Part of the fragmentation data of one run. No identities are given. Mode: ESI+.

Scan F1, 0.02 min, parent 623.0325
m/z	289.9440	331.9522	351.9608	393.9684	413.9753	415.9702	455.9888	457.9821	475.9944	477.9890	540.0065	541.0067	558.0170	623.0312
Abund	0.067	0.142	0.096	0.199	0.132	0.150	0.205	0.079	0.213	0.368	1.000	0.109	0.339	0.950

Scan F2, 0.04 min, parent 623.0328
m/z	289.9446	331.9545	351.9602	393.9704	413.9765	415.9714	455.9888	457.9827	475.9925	477.9892	540.0060	541.0112	558.0161	623.0330
Abund	0.062	0.125	0.082	0.179	0.143	0.143	0.167	0.070	0.216	0.387	1.000	0.118	0.273	0.985

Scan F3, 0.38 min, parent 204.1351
m/z	99.0474	115.0268	117.0573	124.0473	127.0742	127.0900	134.0793	141.0697	158.1311	159.0758	159.1330	164.1062	186.1262	204.1334
Abund	0.062	0.027	0.060	0.027	0.055	0.062	0.069	0.029	1.000	0.030	0.119	0.028	0.034	0.671

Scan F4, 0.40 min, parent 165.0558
m/z	95.0521	102.0555	103.0562	104.0578	107.0475	108.0539	118.0676	119.0726	120.0828	121.0852	123.0428	138.0640
Abund	0.046	0.028	0.939	0.108	0.029	0.020	0.065	0.022	1.000	0.079	0.034	0.019

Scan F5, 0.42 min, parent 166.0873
m/z	95.0636	103.0559	104.0601	118.0666	119.0524	119.0774	120.0821	121.0834	123.0473	135.0491	148.0409
Abund	0.013	0.771	0.128	0.029	0.020	0.014	1.000	0.124	0.017	0.010	0.010

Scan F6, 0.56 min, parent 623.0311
m/z	289.9391	331.9560	351.9563	393.9674	413.9794	415.9738	455.9897	457.9854	475.9903	477.9863	540.0069	541.0065	558.0162	623.0303
Abund	0.067	0.099	0.102	0.189	0.154	0.186	0.211	0.082	0.239	0.465	1.000	0.155	0.312	0.965

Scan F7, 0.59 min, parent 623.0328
m/z	287.9498	289.9436	331.9521	393.9695	395.9710	413.9761	415.9741	455.9863	475.9933	477.9897	540.0067	541.0100	558.0169	623.0328
Abund	0.077	0.092	0.137	0.228	0.077	0.194	0.168	0.188	0.284	0.461	0.991	0.105	0.324	1.000

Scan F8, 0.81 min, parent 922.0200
m/z	249.0607	301.1488	343.0090	366.1174	622.8610	922.0215
Abund	0.056	0.084	0.054	0.058	0.057	1.000

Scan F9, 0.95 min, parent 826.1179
m/z	146.0636	188.0737	189.0762	205.1006	207.0056	259.1193	370.1164	441.1017	523.0392	621.8892	622.0337	623.0410	644.0297
Abund	0.076	0.463	0.073	0.230	0.043	0.044	0.046	0.044	0.043	0.063	1.000	0.120	0.089

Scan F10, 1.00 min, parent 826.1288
m/z	146.0582	188.0730	189.0587	203.0496	205.0962	206.1040	466.9586	540.0013	564.2800	622.0290	623.0438	624.0538	643.8688	644.0037
Abund	0.067	0.647	0.064	0.051	0.129	0.042	0.042	0.039	0.037	1.000	0.124	0.070	0.042	0.053

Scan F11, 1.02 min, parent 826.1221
m/z	159.0842	188.0714	189.0673	205.0811	205.1019	207.0998	230.1080	376.0469	621.8710	622.0341	623.0198	635.5143	644.0181	747.0394
Abund	0.034	0.562	0.053	0.053	0.044	0.034	0.036	0.034	0.035	1.000	0.116	0.039	0.049	0.044

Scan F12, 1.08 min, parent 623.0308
m/z	289.9442	331.9542	351.9589	353.9529	393.9711	413.9738	415.9721	455.9867	475.9929	477.9881	540.0059	541.0120	558.0184	623.0327
Abund	0.087	0.117	0.101	0.074	0.248	0.138	0.165	0.184	0.230	0.439	1.000	0.125	0.327	0.934

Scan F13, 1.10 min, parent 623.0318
m/z	287.9491	289.9450	331.9546	351.9587	393.9707	413.9765	415.9749	455.9861	475.9943	477.9885	540.0054	541.0115	558.0174	623.0331
Abund	0.062	0.085	0.138	0.089	0.222	0.157	0.177	0.211	0.261	0.401	1.000	0.110	0.352	0.951

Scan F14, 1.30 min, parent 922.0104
m/z	289.0391	301.1391	491.9641	790.0185	922.0094
Abund	0.060	0.079	0.053	0.053	1.000

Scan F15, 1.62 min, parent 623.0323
m/z	289.9401	331.9543	351.9621	393.9682	413.9738	415.9739	455.9890	457.9819	475.9955	477.9866	540.0054	541.0124	558.0159	623.0312
Abund	0.063	0.155	0.099	0.198	0.176	0.147	0.207	0.080	0.272	0.377	1.000	0.117	0.313	0.905

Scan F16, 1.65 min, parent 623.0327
m/z	289.9448	331.9532	351.9600	393.9692	413.9732	415.9704	455.9891	457.9818	475.9934	477.9894	540.0070	541.0094	558.0192	623.0325
Abund	0.077	0.139	0.103	0.220	0.164	0.136	0.224	0.066	0.245	0.409	1.000	0.114	0.335	0.892

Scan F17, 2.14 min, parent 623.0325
m/z	289.9419	331.9520	351.9593	393.9697	413.9798	415.9705	455.9858	457.9814	475.9952	477.9872	540.0058	541.0112	558.0170	623.0321
Abund	0.082	0.128	0.109	0.248	0.136	0.144	0.198	0.071	0.264	0.375	1.000	0.104	0.344	0.925

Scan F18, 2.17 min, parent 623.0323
m/z	289.9460	331.9550	351.9621	393.9690	413.9777	415.9683	455.9906	457.9802	475.9913	477.9880	540.0042	541.0128	558.0165	623.0314
Abund	0.068	0.136	0.100	0.268	0.171	0.151	0.216	0.086	0.236	0.410	1.000	0.145	0.376	0.837

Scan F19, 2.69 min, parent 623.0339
m/z	289.9434	331.9544	351.9580	393.9726	413.9757	415.9717	455.9857	457.9838	475.9938	477.9868	540.0049	541.0095	558.0173	623.0316
Abund	0.084	0.146	0.113	0.232	0.141	0.175	0.215	0.105	0.218	0.400	0.979	0.181	0.379	1.000

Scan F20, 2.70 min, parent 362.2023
m/z	103.0575	105.0735	116.0726	117.0278	120.0814	121.0838	136.0106	136.0792	142.0795	167.0857	219.1493	284.1195	301.1184	339.1112
Abund	0.056	0.062	0.187	0.056	1.000	0.182	0.062	0.064	0.054	0.054	0.312	0.059	0.055	0.063

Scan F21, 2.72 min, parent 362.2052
m/z	116.0720	120.0806	121.0820	122.0864	166.0280	185.1568	206.0854	219.1492	229.0729	229.1145	237.1065	241.1159	316.0834	343.0953
Abund	0.246	1.000	0.067	0.079	0.060	0.069	0.062	0.317	0.073	0.061	0.061	0.069	0.095	0.073

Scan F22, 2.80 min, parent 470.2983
m/z	127.0173	157.1356	158.1384	169.1021	171.1119	185.1298	186.1045	186.1337	187.1073	188.0838	188.1089	197.1253	245.1208	355.1168
Abund	0.034	0.348	0.044	0.033	0.032	0.222	0.041	0.032	1.000	0.031	0.047	0.041	0.072	0.029

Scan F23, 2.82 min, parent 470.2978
m/z	111.0601	112.0906	126.0219	157.1333	158.1350	185.1264	186.1281	187.0633	187.1080	188.0982	193.0640	227.1002	293.1905	372.0713
Abund	0.035	0.037	0.040	0.384	0.043	0.306	0.101	0.051	1.000	0.104	0.064	0.035	0.035	0.043

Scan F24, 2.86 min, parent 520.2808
m/z	120.0823	141.0741	143.1194	171.1137	187.1112	203.0416	203.1027	204.1059	217.1378	244.1489	342.1132	350.1497	351.1718	372.0788
Abund	0.102	0.052	0.126	0.080	0.058	0.055	1.000	0.111	0.049	0.058	0.054	0.053	0.060	0.048

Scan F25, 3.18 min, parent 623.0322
m/z	289.9424	331.9536	351.9573	393.9693	413.9755	415.9711	455.9880	457.9816	475.9932	477.9875	540.0052	541.0105	558.0176	623.0317
Abund	0.076	0.148	0.100	0.252	0.183	0.133	0.257	0.075	0.256	0.434	1.000	0.121	0.335	0.898

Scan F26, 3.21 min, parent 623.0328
m/z	289.9451	331.9548	351.9590	393.9719	413.9749	415.9714	455.9880	457.9832	475.9955	477.9908	540.0070	541.0091	558.0171	623.0338
Abund	0.098	0.144	0.099	0.247	0.190	0.162	0.217	0.068	0.235	0.366	1.000	0.154	0.287	0.951

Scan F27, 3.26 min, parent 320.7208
m/z	95.0900	129.1030	130.0881	143.1125	147.1122	149.0205	185.1785	199.1792	220.0619	226.1575	227.1467	244.1666	245.1757	274.1326
Abund	0.071	0.131	0.129	0.313	0.161	0.277	0.072	0.080	0.075	0.113	0.096	1.000	0.082	0.086

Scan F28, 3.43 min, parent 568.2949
m/z	183.1505	185.0836	197.1303	199.2102	213.0941	225.1208	229.1542	230.1577	245.0952	303.1313	309.1546	340.1329	344.1814	345.1959
Abund	0.124	0.070	0.284	0.049	0.086	0.135	1.000	0.073	0.065	0.054	0.077	0.073	0.104	0.068

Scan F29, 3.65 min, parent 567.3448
m/z	133.1043	136.0755	159.0760	164.0418	185.0951	185.1135	186.1381	224.1129	358.0862	507.2167	516.2007	549.3057	549.3407	567.3457
Abund	0.048	0.061	0.048	0.056	0.056	0.055	0.047	0.055	0.048	0.055	0.059	0.048	0.111	1.000

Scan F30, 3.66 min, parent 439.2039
m/z	95.0380	164.0901	176.1280	184.0041	184.0685	188.1174	189.1183	230.1313	261.1802	272.1753	293.1416	355.1399	418.0779	418.1176
Abund	0.082	0.081	0.115	0.087	0.082	1.000	0.083	0.331	0.126	0.104	0.181	0.460	0.095	0.178

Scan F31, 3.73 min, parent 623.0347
m/z	289.9436	331.9535	351.9602	393.9681	413.9786	415.9736	455.9864	457.9809	475.9936	477.9909	540.0045	541.0133	558.0148	623.0322
Abund	0.063	0.131	0.102	0.210	0.133	0.147	0.222	0.070	0.239	0.475	0.967	0.113	0.329	1.000

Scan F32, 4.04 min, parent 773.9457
m/z	319.2404	337.2514	338.2554	462.2657	463.2690	464.2670	480.2758	481.2796	482.2768	498.2869	499.2896	500.2888	516.2966	517.2994
Abund	0.026	0.156	0.044	1.000	0.293	0.092	0.433	0.135	0.039	0.300	0.091	0.026	0.118	0.036

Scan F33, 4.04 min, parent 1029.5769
m/z	337.2520	462.2659	463.2696	464.2664	480.2764	481.2800	482.2783	498.2873	499.2907	500.2880	516.2972	517.3016	1013.5825	1014.5852
Abund	0.054	0.958	0.263	0.060	0.907	0.238	0.059	1.000	0.254	0.063	0.559	0.142	0.066	0.037

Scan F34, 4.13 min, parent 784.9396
m/z	337.2498	413.2661	462.2660	463.2700	480.2769	481.2786	498.2855	499.2912	502.2561	520.2714	521.2756	538.2791	539.2814	540.2825
Abund	0.122	0.101	0.857	0.296	0.352	0.106	0.197	0.083	0.089	0.231	0.084	1.000	0.293	0.099

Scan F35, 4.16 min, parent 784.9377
m/z	337.2505	413.2665	462.2654	463.2674	464.2679	480.2772	481.2796	498.2868	502.2581	516.2968	520.2687	538.2809	539.2789	540.2764
Abund	0.167	0.081	0.982	0.295	0.089	0.420	0.150	0.231	0.111	0.101	0.217	1.000	0.317	0.086

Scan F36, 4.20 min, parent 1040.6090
m/z	462.2651	463.2689	480.2754	481.2755	498.2870	499.2908	500.2904	516.3010	517.3041	538.2801	539.2844	1031.5931	1032.5989	1033.6001
Abund	0.640	0.233	0.655	0.170	0.815	0.237	0.113	0.564	0.168	1.000	0.307	0.614	0.358	0.181

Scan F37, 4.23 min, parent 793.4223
m/z	337.2491	462.2634	463.2693	464.2706	480.2759	481.2819	498.2909	499.2898	500.2109	516.3119	520.2631	538.2775	539.2787	554.2483
Abund	0.223	1.000	0.420	0.168	0.402	0.096	0.178	0.066	0.184	0.070	0.079	0.369	0.069	0.072

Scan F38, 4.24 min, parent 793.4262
m/z	319.2382	337.2489	462.2653	463.2671	464.2655	480.2794	481.2775	498.2915	500.2145	520.2787	538.2819	539.2734	554.2455	560.2698
Abund	0.060	0.180	1.000	0.334	0.083	0.476	0.117	0.169	0.110	0.062	0.388	0.091	0.090	0.078

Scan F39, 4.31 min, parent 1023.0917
m/z	462.2673	463.2674	464.2722	480.2746	481.2805	482.2726	498.2858	499.2831	500.2720	516.2960	517.2720	538.2877	1013.5722	1014.5649
Abund	0.675	0.203	0.154	0.830	0.324	0.095	1.000	0.271	0.116	0.511	0.102	0.078	0.207	0.122

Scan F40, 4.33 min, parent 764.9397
m/z	319.2377	337.2504	338.2603	462.2680	463.2731	464.2732	480.1322	480.2769	481.2861	482.2719	498.2923	499.2860	500.2975	516.2979
Abund	0.065	0.212	0.053	1.000	0.323	0.087	0.035	0.374	0.112	0.044	0.253	0.046	0.032	0.106

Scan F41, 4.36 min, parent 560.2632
m/z	126.0116	148.0059	177.1330	227.1745	288.1404	295.2415	337.2480	502.2453	524.1279	524.2352	554.2408	555.2564	558.2148	560.2633
Abund	0.032	0.037	0.029	0.031	0.031	0.031	0.054	0.030	0.033	0.079	0.072	0.042	0.056	1.000

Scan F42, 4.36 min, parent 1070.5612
m/z	413.2642	462.2667	463.2780	480.2762	498.2864	500.2122	520.2767	521.2742	538.2802	539.2836	540.2662	554.2451	560.2658	1053.5623
Abund	0.107	0.477	0.140	0.165	0.136	0.220	0.284	0.101	1.000	0.232	0.134	0.119	0.385	0.107

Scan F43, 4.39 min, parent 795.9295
m/z	148.0106	337.2523	462.2683	463.2717	464.2718	480.2780	498.2986	516.2938	520.2753	521.2649	538.2796	539.2499	539.2861	560.2550
Abund	0.130	0.196	0.634	0.234	0.154	0.189	0.162	0.256	0.263	0.167	1.000	0.137	0.362	0.245

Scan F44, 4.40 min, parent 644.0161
m/z	104.1118	462.2686	463.3001	528.3190	554.1715	554.2512	555.0714	555.1543	555.2572	556.2305	572.2477	573.2537	641.3938	644.0095
Abund	0.060	0.072	0.049	0.055	0.121	1.000	0.066	0.070	0.293	0.066	0.128	0.079	0.048	0.102

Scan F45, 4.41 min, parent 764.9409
m/z	126.0231	337.2499	462.1590	462.2683	463.2096	463.2733	464.2225	464.2728	480.2787	481.2832	482.2502	498.2807	499.2932	520.2680
Abund	0.107	0.214	0.071	1.000	0.113	0.355	0.068	0.090	0.381	0.154	0.086	0.274	0.136	0.066

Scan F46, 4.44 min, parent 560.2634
m/z	138.0224	139.0252	140.0186	265.1941	349.2363	349.2857	367.3004	368.2982	486.3071	504.2677	504.3136	524.2366	554.2526	560.2621
Abund	0.597	0.065	0.074	0.042	0.042	0.080	0.204	0.045	0.039	0.041	0.048	0.046	0.033	1.000

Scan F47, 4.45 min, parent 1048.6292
m/z	417.3292	462.2640	463.2720	464.2773	473.3249	480.2764	498.2838	499.2773	502.2652	516.2888	520.2690	538.2768	554.2404	560.2599
Abund	0.181	1.000	0.259	0.214	0.253	0.968	0.581	0.230	0.248	0.221	0.496	0.726	0.180	0.284

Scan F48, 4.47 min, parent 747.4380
m/z	126.0220	201.1617	208.0651	339.2653	462.2674	464.2812	465.2850	466.2834	467.2779	480.2754	481.2823	482.2884	483.2935	500.3004
Abund	0.021	0.014	0.030	0.033	0.033	1.000	0.277	0.073	0.013	0.066	0.016	0.116	0.029	0.021

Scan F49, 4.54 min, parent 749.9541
m/z	126.0234	201.1654	208.0639	215.1808	339.2671	340.2729	464.2811	465.2850	466.2839	467.2864	482.2928	483.2961	500.3003
Abund	0.010	0.021	0.019	0.013	0.036	0.011	1.000	0.299	0.094	0.021	0.113	0.038	0.021

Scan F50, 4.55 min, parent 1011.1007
m/z	462.2661	464.2804	465.2843	466.2820	480.2780	482.2936	483.2927	498.2877	500.3044	504.2728	522.2838	523.2880	524.2855	999.6075
Abund	0.094	1.000	0.292	0.075	0.087	0.416	0.119	0.068	0.137	0.086	0.855	0.250	0.093	0.096

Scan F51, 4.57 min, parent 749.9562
m/z	126.0226	201.1640	208.0643	339.2675	464.2816	465.2846	466.2817	467.2819	482.2938	483.2976	484.2912	500.3029
Abund	0.014	0.020	0.017	0.034	1.000	0.294	0.089	0.015	0.127	0.036	0.012	0.021

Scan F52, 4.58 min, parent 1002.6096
m/z	201.1646	208.0648	339.2676	464.2817	465.2849	466.2828	467.2841	482.2919	483.2954	484.2953	500.3032	999.6016
Abund	0.013	0.012	0.026	1.000	0.316	0.094	0.018	0.146	0.049	0.014	0.030	0.011

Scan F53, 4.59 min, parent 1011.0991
m/z	462.2675	464.2815	465.2869	466.2854	480.2747	482.2929	483.2995	498.2905	500.3037	504.2755	522.2853	523.2902	524.2884	999.6080
Abund	0.086	1.000	0.297	0.112	0.082	0.411	0.134	0.087	0.151	0.110	0.872	0.297	0.094	0.093

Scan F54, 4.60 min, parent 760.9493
m/z	148.0052	462.2696	464.2815	465.2846	466.2843	482.2946	483.2987	486.2656	487.2659	504.2766	505.2780	522.2831	523.2898	524.2840
Abund	0.042	0.061	1.000	0.299	0.104	0.132	0.057	0.215	0.067	0.253	0.090	0.555	0.176	0.051

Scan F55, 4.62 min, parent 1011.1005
m/z	462.2683	464.2813	465.2848	466.2808	480.2753	482.2938	483.2953	498.2921	500.3005	504.2760	522.2856	523.2900	524.2850	999.6080
Abund	0.082	1.000	0.284	0.098	0.081	0.452	0.128	0.098	0.147	0.112	0.810	0.245	0.092	0.069

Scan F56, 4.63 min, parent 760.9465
m/z	148.0046	462.2701	464.2829	465.2817	466.2804	482.2903	483.2927	486.2630	487.2670	504.2781	505.2732	522.2853	523.2900	524.2726
Abund	0.044	0.077	1.000	0.291	0.090	0.141	0.054	0.218	0.067	0.220	0.069	0.534	0.149	0.053

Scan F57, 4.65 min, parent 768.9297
m/z	175.1504	339.2665	462.2651	464.2828	465.2889	466.2815	482.2930	483.2955	486.2631	502.2332	504.2711	505.2760	522.2859	523.2891
Abund	0.035	0.046	0.048	1.000	0.302	0.107	0.101	0.042	0.115	0.055	0.129	0.040	0.276	0.048

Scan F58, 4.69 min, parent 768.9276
m/z	201.1673	339.2623	464.2836	465.2805	466.2834	467.2870	482.2944	486.2629	487.2694	502.2339	504.2689	522.2842	523.2881	524.2914
Abund	0.033	0.037	1.000	0.286	0.094	0.035	0.106	0.110	0.044	0.088	0.142	0.371	0.107	0.036

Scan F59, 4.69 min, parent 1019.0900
m/z	462.2628	464.2821	465.2850	466.2886	480.2823	482.2920	483.2971	498.2918	499.2913	500.3022	504.2765	522.2849	523.2931	999.5995
Abund	0.175	1.000	0.297	0.110	0.138	0.396	0.114	0.137	0.079	0.185	0.118	0.975	0.247	0.088

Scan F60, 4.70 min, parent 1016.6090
m/z	337.2524	462.2672	463.2707	464.2808	465.2831	466.2870	480.2768	482.2935	483.3014	486.2661	498.2874	504.2714	522.2836	523.2941
Abund	0.052	0.381	0.088	1.000	0.271	0.078	0.143	0.159	0.063	0.062	0.072	0.094	0.299	0.051

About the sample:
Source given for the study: animalia
Mass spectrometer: maXis
Preparation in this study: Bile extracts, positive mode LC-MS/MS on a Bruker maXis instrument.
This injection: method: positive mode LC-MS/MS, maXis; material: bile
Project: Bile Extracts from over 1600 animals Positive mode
